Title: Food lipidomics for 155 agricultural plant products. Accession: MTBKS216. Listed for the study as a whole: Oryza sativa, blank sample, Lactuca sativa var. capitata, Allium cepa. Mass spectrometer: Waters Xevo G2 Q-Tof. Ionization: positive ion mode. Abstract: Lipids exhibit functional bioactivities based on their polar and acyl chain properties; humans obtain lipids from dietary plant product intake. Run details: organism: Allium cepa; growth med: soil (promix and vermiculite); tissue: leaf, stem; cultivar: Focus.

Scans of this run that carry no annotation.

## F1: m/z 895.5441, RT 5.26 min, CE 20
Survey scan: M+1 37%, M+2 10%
555.223 : 686
556.225 : 882
557.224 : 518
583.216 : 198
584.220 : 229
614.236 : 220
615.241 : 840
616.244 : 1000
617.244 : 479
895.543 : 370

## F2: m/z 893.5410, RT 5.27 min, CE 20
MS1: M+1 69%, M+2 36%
555.223 : 936
556.226 : 486
557.225 : 227
583.217 : 253
584.222 : 131
614.236 : 585
615.242 : 1000
616.243 : 521
617.246 : 199
893.540 : 407

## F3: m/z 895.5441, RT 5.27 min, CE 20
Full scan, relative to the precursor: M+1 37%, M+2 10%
555.223 : 695
556.224 : 884
557.224 : 475
583.217 : 165
584.221 : 270
614.235 : 222
615.241 : 828
616.243 : 1000
617.244 : 488
895.540 : 351

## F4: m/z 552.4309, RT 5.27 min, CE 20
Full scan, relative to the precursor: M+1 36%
119.087 : 821
131.090 : 753
133.098 : 729
147.110 : 671
157.104 : 703
159.120 : 696
171.118 : 768
185.130 : 1000
187.148 : 696
241.196 : 783

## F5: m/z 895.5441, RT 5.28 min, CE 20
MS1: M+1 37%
555.223 : 694
556.225 : 876
557.226 : 461
583.219 : 177
584.220 : 227
614.236 : 198
615.240 : 813
616.244 : 1000
617.243 : 467
895.544 : 305

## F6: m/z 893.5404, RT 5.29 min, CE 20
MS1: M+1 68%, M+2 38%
555.224 : 973
556.226 : 488
557.228 : 196
583.220 : 283
584.221 : 116
614.238 : 657
615.243 : 1000
616.244 : 554
617.244 : 188
893.544 : 442

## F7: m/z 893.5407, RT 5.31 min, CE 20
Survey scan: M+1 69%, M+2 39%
555.223 : 903
556.226 : 495
557.222 : 211
583.217 : 210
584.222 : 113
614.237 : 617
615.242 : 1000
616.245 : 532
617.248 : 175
893.539 : 407

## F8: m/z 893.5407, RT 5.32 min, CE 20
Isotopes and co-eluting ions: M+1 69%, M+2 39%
555.223 : 887
556.228 : 423
557.227 : 204
583.208 : 159
584.221 : 114
614.238 : 558
615.243 : 1000
616.242 : 521
617.245 : 178
893.541 : 378

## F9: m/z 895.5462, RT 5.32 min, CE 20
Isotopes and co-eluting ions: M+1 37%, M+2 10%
555.221 : 790
556.223 : 888
557.229 : 490
583.214 : 203
584.222 : 229
614.238 : 236
615.241 : 976
616.244 : 1000
617.246 : 510
895.545 : 367

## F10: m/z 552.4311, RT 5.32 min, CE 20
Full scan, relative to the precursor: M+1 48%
107.084 : 522
133.103 : 594
147.121 : 403
157.100 : 458
161.193 : 742
175.148 : 455
183.123 : 501
187.153 : 400
189.160 : 507
460.368 : 1000

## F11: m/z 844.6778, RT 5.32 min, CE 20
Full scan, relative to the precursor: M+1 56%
298.277 : 109
646.627 : 121
659.598 : 1000
660.569 : 138
660.592 : 262
661.607 : 123
664.622 : 731
665.620 : 230
682.626 : 908
683.642 : 260

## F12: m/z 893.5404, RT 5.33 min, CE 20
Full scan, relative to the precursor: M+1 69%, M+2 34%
555.222 : 1000
556.226 : 413
557.225 : 211
583.217 : 244
584.216 : 100
614.241 : 683
615.245 : 956
616.244 : 536
617.238 : 137
893.540 : 465

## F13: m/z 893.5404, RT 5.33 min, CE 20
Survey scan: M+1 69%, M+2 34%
555.224 : 1000
556.225 : 448
557.233 : 112
583.211 : 112
584.220 : 71
614.237 : 683
615.242 : 907
616.246 : 500
617.252 : 124
893.536 : 433

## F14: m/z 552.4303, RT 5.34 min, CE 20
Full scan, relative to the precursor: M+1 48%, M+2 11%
119.090 : 1000
121.104 : 771
131.084 : 398
144.097 : 756
159.116 : 916
175.145 : 438
183.121 : 429
187.154 : 416
198.134 : 540
223.152 : 449

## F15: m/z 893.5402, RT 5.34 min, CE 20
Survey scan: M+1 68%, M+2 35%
555.223 : 1000
556.225 : 501
557.231 : 139
583.221 : 282
614.242 : 765
615.225 : 354
615.248 : 914
616.247 : 658
617.239 : 177
893.544 : 401

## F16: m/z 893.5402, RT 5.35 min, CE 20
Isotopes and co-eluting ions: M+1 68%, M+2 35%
555.227 : 1000
556.228 : 467
557.240 : 157
583.217 : 229
584.216 : 168
614.241 : 472
615.243 : 873
616.244 : 569
617.244 : 246
893.537 : 453

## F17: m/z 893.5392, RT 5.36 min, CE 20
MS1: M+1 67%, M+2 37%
555.229 : 842
556.225 : 455
557.226 : 150
583.220 : 138
614.244 : 564
615.244 : 1000
616.245 : 331
616.268 : 95
617.240 : 248
893.542 : 302

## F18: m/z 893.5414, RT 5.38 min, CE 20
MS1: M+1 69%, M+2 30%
555.224 : 1000
556.227 : 483
557.221 : 204
583.200 : 318
584.226 : 95
614.235 : 536
615.244 : 925
616.242 : 542
617.233 : 110
893.534 : 185

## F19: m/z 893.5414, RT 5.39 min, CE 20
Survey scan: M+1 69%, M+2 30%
555.224 : 1000
556.221 : 342
583.201 : 399
583.232 : 182
614.239 : 525
615.229 : 332
615.252 : 808
616.246 : 785
617.245 : 219
893.541 : 334

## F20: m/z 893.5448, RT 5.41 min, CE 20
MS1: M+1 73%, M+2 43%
555.215 : 716
555.242 : 438
556.226 : 535
557.199 : 196
557.221 : 261
583.221 : 229
614.241 : 526
615.241 : 1000
616.252 : 410
893.545 : 586

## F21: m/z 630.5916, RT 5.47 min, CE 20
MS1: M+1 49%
121.067 : 278
122.072 : 38
138.090 : 335
157.105 : 40
165.085 : 38
333.398 : 42
560.835 : 40
572.539 : 1000
573.501 : 91
573.588 : 40

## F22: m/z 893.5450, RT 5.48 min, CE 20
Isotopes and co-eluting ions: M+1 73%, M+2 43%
555.223 : 892
556.159 : 53
556.225 : 363
557.213 : 146
614.241 : 1000
615.087 : 53
615.194 : 57
615.240 : 886
616.241 : 530
617.243 : 82

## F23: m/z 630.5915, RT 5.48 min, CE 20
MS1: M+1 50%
121.065 : 1000
138.094 : 589
165.083 : 202
193.121 : 362
337.284 : 270
478.514 : 294
572.396 : 245
572.513 : 318
572.530 : 555
572.556 : 618

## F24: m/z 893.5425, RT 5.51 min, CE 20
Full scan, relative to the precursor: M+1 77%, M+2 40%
481.191 : 78
555.221 : 778
556.223 : 264
556.244 : 139
557.219 : 139
614.237 : 1000
615.242 : 943
616.241 : 516
617.252 : 111
893.553 : 134

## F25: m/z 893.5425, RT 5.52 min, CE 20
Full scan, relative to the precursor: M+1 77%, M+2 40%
481.184 : 73
555.223 : 689
556.227 : 295
557.223 : 165
614.236 : 1000
615.239 : 937
616.237 : 455
616.264 : 109
617.245 : 120
893.538 : 165

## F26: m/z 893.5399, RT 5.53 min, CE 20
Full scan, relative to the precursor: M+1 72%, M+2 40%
481.190 : 57
555.224 : 629
556.228 : 302
557.197 : 46
557.228 : 138
614.237 : 1000
615.243 : 910
616.243 : 436
617.245 : 127
893.540 : 178

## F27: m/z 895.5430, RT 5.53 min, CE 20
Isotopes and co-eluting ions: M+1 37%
555.220 : 439
556.226 : 555
557.223 : 281
557.248 : 74
558.212 : 67
614.238 : 515
615.242 : 1000
616.241 : 938
617.242 : 344
895.547 : 113

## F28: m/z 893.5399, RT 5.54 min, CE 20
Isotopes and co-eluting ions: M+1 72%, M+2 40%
481.187 : 59
555.224 : 602
556.228 : 302
557.198 : 41
557.221 : 65
614.240 : 1000
615.242 : 928
616.242 : 499
617.245 : 129
893.548 : 154

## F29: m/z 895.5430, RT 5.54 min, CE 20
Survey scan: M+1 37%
555.201 : 60
555.230 : 304
556.224 : 450
557.226 : 244
558.236 : 59
614.237 : 473
615.243 : 1000
616.243 : 740
617.245 : 228
618.243 : 63

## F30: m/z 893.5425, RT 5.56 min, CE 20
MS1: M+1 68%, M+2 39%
481.169 : 52
481.190 : 70
555.224 : 625
556.228 : 342
557.234 : 155
614.237 : 991
615.244 : 1000
616.242 : 423
617.253 : 158
893.538 : 236

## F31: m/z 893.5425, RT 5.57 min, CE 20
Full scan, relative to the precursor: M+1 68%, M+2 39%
482.181 : 43
555.222 : 693
556.200 : 101
556.228 : 366
557.229 : 161
614.239 : 1000
615.242 : 955
616.242 : 559
617.255 : 70
893.540 : 303

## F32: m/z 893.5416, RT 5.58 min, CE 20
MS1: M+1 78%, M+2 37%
481.186 : 97
555.225 : 588
556.228 : 286
557.230 : 133
582.222 : 31
614.237 : 1000
615.242 : 905
616.243 : 477
617.247 : 66
893.532 : 201

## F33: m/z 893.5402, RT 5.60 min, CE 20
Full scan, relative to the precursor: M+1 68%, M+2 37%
482.195 : 80
555.226 : 736
556.231 : 278
614.238 : 1000
615.237 : 920
616.240 : 385
616.265 : 115
617.203 : 104
617.256 : 115
893.547 : 198

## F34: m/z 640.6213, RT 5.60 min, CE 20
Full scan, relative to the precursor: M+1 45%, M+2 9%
264.273 : 719
282.279 : 746
300.288 : 325
318.301 : 211
338.274 : 399
341.355 : 446
622.609 : 1000
622.653 : 236
623.620 : 438
640.616 : 895

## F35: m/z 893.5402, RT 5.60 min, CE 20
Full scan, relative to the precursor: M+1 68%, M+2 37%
481.190 : 51
555.225 : 592
556.228 : 265
557.188 : 41
557.226 : 101
614.233 : 1000
615.246 : 762
616.245 : 428
617.252 : 142
893.553 : 267

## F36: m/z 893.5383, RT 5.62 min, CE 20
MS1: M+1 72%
555.227 : 574
556.224 : 392
557.245 : 66
614.237 : 1000
615.241 : 669
616.236 : 325
616.266 : 169
617.241 : 77
876.416 : 61
893.550 : 92

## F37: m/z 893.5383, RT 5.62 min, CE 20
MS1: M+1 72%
555.219 : 764
556.223 : 168
557.210 : 412
557.246 : 71
614.239 : 1000
615.239 : 969
616.242 : 447
616.278 : 75
617.248 : 156
893.541 : 260

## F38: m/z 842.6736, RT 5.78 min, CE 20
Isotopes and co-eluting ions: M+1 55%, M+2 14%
147.121 : 68
161.131 : 70
184.076 : 1000
337.015 : 57
383.366 : 353
384.366 : 58
384.381 : 56
659.602 : 57
659.633 : 46
823.426 : 44

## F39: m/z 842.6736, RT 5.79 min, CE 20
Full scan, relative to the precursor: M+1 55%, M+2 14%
121.103 : 49
184.065 : 332
184.076 : 1000
185.081 : 59
383.360 : 300
383.382 : 113
384.375 : 100
659.598 : 179
660.589 : 111
842.669 : 327

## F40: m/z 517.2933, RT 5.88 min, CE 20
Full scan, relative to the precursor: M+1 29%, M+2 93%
175.977 : 369
176.958 : 51
177.818 : 30
177.975 : 237
177.982 : 69
244.024 : 130
244.039 : 432
246.044 : 621
312.093 : 43
517.297 : 1000

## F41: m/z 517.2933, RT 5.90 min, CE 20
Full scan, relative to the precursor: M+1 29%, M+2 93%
175.968 : 204
175.981 : 122
177.976 : 634
230.010 : 284
230.118 : 107
244.026 : 213
244.036 : 389
245.035 : 82
246.039 : 489
517.294 : 1000

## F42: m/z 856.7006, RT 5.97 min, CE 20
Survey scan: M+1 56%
147.114 : 69
175.150 : 70
184.072 : 363
203.187 : 56
239.166 : 61
243.212 : 68
353.241 : 102
397.385 : 1000
398.383 : 538
674.608 : 64

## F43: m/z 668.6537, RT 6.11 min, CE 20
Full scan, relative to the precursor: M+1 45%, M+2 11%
264.269 : 557
282.271 : 380
282.284 : 501
300.287 : 473
318.300 : 284
632.631 : 267
650.617 : 346
650.651 : 1000
651.639 : 434
668.649 : 805

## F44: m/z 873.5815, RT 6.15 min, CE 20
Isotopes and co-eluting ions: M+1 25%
459.213 : 35
533.255 : 511
534.256 : 484
535.257 : 113
592.266 : 286
593.273 : 1000
594.276 : 907
595.281 : 231
871.571 : 454
873.576 : 839

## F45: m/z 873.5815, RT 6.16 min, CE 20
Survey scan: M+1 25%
460.219 : 30
533.254 : 439
534.254 : 490
535.263 : 119
592.269 : 311
593.273 : 1000
594.279 : 896
595.280 : 241
871.576 : 457
873.577 : 808

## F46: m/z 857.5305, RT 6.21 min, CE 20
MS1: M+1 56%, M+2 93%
161.140 : 20
184.075 : 50
244.031 : 17
314.030 : 21
397.381 : 208
398.382 : 85
409.302 : 23
673.615 : 16
855.517 : 15
857.532 : 1000

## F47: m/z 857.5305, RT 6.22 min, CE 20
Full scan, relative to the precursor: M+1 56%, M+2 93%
161.130 : 15
177.975 : 15
184.076 : 31
207.210 : 14
244.041 : 27
244.053 : 16
397.384 : 328
398.384 : 62
673.565 : 44
857.534 : 1000

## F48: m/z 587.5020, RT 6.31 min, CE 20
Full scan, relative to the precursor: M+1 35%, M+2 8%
134.065 : 41
145.030 : 163
149.061 : 33
177.055 : 1000
178.055 : 45
178.065 : 80
179.059 : 38
195.066 : 306
196.069 : 26
568.544 : 92

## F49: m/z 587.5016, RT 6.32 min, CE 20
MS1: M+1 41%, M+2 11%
145.027 : 161
145.034 : 49
146.031 : 30
177.055 : 1000
178.058 : 199
195.047 : 34
195.068 : 347
568.521 : 30
568.554 : 56
569.542 : 43

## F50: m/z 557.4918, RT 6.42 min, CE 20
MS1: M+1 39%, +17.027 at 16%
119.039 : 135
119.050 : 74
123.037 : 11
147.027 : 21
147.047 : 1000
148.043 : 23
148.054 : 27
165.056 : 529
166.052 : 22
166.067 : 17

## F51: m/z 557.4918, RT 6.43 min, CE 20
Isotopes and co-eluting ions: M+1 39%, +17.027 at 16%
111.116 : 15
119.044 : 34
119.051 : 30
147.006 : 25
147.043 : 1000
148.034 : 15
148.050 : 58
164.965 : 26
165.058 : 746
166.054 : 35

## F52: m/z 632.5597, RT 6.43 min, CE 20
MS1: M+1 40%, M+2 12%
108.085 : 81
136.076 : 361
152.070 : 40
203.121 : 120
614.543 : 1000
614.577 : 177
615.541 : 255
615.570 : 361
616.564 : 57
632.565 : 842

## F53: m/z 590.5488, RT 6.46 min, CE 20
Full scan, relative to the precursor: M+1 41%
121.066 : 1000
122.070 : 73
177.059 : 30
446.480 : 12
521.298 : 20

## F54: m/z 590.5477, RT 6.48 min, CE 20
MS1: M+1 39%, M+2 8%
121.066 : 1000
122.069 : 83
123.079 : 21
177.052 : 20
588.490 : 20

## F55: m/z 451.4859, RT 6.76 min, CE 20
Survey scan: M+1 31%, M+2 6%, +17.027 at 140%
111.043 : 986
111.111 : 665
111.117 : 925
111.127 : 370
167.174 : 329
171.846 : 288
174.136 : 288
190.185 : 247
213.759 : 260
451.481 : 1000

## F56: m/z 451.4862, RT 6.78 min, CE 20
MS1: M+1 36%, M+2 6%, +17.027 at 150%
111.116 : 576
111.122 : 1000
112.121 : 170
155.177 : 170
297.137 : 599

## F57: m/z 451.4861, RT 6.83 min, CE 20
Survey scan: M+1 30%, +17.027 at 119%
111.117 : 1000
125.132 : 226
325.343 : 290
363.292 : 194

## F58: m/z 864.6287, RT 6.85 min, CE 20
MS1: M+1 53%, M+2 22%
110.104 : 177
163.140 : 302
204.048 : 149
264.062 : 604
264.073 : 981
264.915 : 204
265.074 : 206
266.085 : 1000
266.094 : 496
864.637 : 808

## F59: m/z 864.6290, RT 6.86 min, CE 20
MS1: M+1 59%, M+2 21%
189.163 : 149
264.071 : 1000
266.060 : 96
266.086 : 968
267.078 : 76
267.091 : 79
312.976 : 82
592.372 : 145
805.586 : 71
864.626 : 501

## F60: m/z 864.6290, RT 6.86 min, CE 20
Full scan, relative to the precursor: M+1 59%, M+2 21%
123.106 : 163
204.049 : 102
232.045 : 131
264.068 : 959
265.076 : 87
266.086 : 1000
267.084 : 88
320.140 : 103
510.294 : 148
864.631 : 615

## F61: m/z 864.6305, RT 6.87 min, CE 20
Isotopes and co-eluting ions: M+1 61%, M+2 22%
123.119 : 78
204.046 : 137
232.044 : 82
264.069 : 679
265.077 : 70
266.084 : 1000
267.088 : 144
320.128 : 133
455.242 : 66
659.437 : 68

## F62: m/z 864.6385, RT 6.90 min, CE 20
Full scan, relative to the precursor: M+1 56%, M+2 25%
175.155 : 94
264.066 : 1000
265.067 : 124
266.075 : 462
266.086 : 776
267.089 : 251
332.112 : 130
388.187 : 169
499.984 : 98
864.639 : 459

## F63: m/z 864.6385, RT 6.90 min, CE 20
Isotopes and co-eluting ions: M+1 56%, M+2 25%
107.085 : 161
121.097 : 99
149.127 : 110
264.067 : 926
265.070 : 203
266.083 : 1000
267.093 : 150
278.086 : 89
290.255 : 96
864.641 : 359

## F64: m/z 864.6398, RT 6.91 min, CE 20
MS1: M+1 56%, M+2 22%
121.095 : 145
147.111 : 130
206.057 : 147
264.048 : 179
264.065 : 736
264.078 : 489
266.068 : 187
266.085 : 1000
267.086 : 139
864.631 : 464

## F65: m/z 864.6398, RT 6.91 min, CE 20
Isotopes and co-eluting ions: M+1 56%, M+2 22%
123.116 : 89
149.132 : 69
204.038 : 102
232.033 : 85
264.066 : 1000
265.072 : 141
266.082 : 992
267.088 : 241
320.130 : 65
864.636 : 292

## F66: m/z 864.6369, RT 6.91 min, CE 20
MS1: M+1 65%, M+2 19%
121.093 : 129
230.257 : 110
260.104 : 101
264.067 : 1000
265.074 : 190
266.081 : 915
267.084 : 117
332.121 : 98
444.227 : 178
524.322 : 85

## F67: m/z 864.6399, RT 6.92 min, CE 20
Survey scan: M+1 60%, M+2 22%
109.100 : 90
137.136 : 151
204.043 : 130
264.064 : 1000
264.082 : 173
265.047 : 671
265.066 : 154
266.085 : 990
267.093 : 145
523.305 : 139

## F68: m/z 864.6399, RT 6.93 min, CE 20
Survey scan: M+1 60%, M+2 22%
264.066 : 1000
265.072 : 94
266.076 : 331
266.091 : 290
304.098 : 80
456.253 : 232
473.349 : 132
524.320 : 94
804.606 : 84
864.631 : 198

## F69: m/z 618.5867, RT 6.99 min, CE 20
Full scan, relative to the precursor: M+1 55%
121.063 : 1000
122.061 : 68
122.069 : 77
147.032 : 27
168.130 : 34
177.041 : 59
177.056 : 38
259.244 : 22
387.401 : 42
579.296 : 53

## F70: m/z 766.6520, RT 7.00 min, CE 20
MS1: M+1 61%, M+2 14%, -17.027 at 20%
107.083 : 219
123.115 : 338
135.118 : 190
149.135 : 149
151.069 : 1000
189.091 : 375
191.103 : 625
668.547 : 592
750.584 : 153
766.657 : 199

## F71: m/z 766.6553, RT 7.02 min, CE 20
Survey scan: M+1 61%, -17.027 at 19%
109.100 : 453
123.116 : 270
135.116 : 586
137.134 : 277
149.133 : 470
151.064 : 582
151.077 : 653
189.084 : 364
191.099 : 1000
217.124 : 455

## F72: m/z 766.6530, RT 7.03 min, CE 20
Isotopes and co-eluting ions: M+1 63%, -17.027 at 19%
109.099 : 313
121.100 : 571
147.105 : 313
149.130 : 363
151.071 : 1000
161.129 : 300
189.087 : 815
191.100 : 384
191.109 : 371
217.121 : 498

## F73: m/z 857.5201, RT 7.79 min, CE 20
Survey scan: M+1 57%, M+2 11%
244.036 : 21
246.030 : 36
246.044 : 27
312.014 : 11
314.090 : 17
401.374 : 11
559.469 : 27
840.524 : 12
855.503 : 128
857.513 : 1000

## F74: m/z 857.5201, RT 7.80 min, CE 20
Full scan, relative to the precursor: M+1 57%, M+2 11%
203.107 : 13
244.037 : 16
246.039 : 31
312.001 : 29
312.019 : 12
314.092 : 39
314.102 : 18
653.323 : 15
855.513 : 191
857.518 : 1000

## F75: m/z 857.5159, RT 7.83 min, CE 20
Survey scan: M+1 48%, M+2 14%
119.080 : 13
203.109 : 15
244.037 : 34
246.037 : 22
312.010 : 27
314.087 : 26
380.071 : 17
382.181 : 14
855.524 : 130
857.520 : 1000

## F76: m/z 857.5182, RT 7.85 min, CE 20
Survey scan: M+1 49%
204.945 : 10
243.018 : 8
244.032 : 15
246.041 : 48
312.028 : 10
312.086 : 18
314.096 : 23
515.205 : 14
855.508 : 131
857.517 : 1000

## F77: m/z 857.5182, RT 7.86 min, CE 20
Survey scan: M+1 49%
176.954 : 26
244.046 : 13
246.033 : 41
246.047 : 15
310.015 : 12
312.104 : 11
379.065 : 12
380.063 : 25
855.522 : 164
857.522 : 1000

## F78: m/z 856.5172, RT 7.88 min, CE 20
244.037 : 116
246.034 : 92
310.018 : 126
312.099 : 153
312.143 : 143
314.100 : 169
378.076 : 53
672.597 : 120
732.320 : 51
856.530 : 1000

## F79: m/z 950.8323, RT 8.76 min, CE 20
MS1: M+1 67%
135.080 : 275
135.120 : 333
149.135 : 154
151.068 : 147
153.091 : 1000
163.145 : 289
177.167 : 159
181.149 : 324
333.230 : 262
673.560 : 158

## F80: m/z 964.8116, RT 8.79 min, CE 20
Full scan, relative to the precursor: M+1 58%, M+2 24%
121.092 : 648
123.116 : 702
135.119 : 446
151.072 : 855
151.078 : 471
215.190 : 325
625.535 : 517
747.600 : 1000
871.574 : 505
891.798 : 328

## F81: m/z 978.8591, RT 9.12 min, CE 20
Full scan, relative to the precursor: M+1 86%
135.083 : 339
135.114 : 143
149.134 : 234
153.092 : 1000
154.095 : 140
189.160 : 179
191.179 : 265
209.187 : 297
361.288 : 135
978.869 : 968

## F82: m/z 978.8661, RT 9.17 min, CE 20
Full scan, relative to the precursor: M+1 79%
109.097 : 130
109.105 : 228
121.103 : 200
123.116 : 317
135.080 : 250
149.135 : 306
153.092 : 1000
191.180 : 151
361.283 : 264
978.855 : 693

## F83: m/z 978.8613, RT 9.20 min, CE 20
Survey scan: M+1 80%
109.098 : 221
109.109 : 223
135.074 : 291
153.091 : 993
191.180 : 504
209.182 : 220
209.195 : 448
219.144 : 278
361.277 : 536
978.875 : 1000
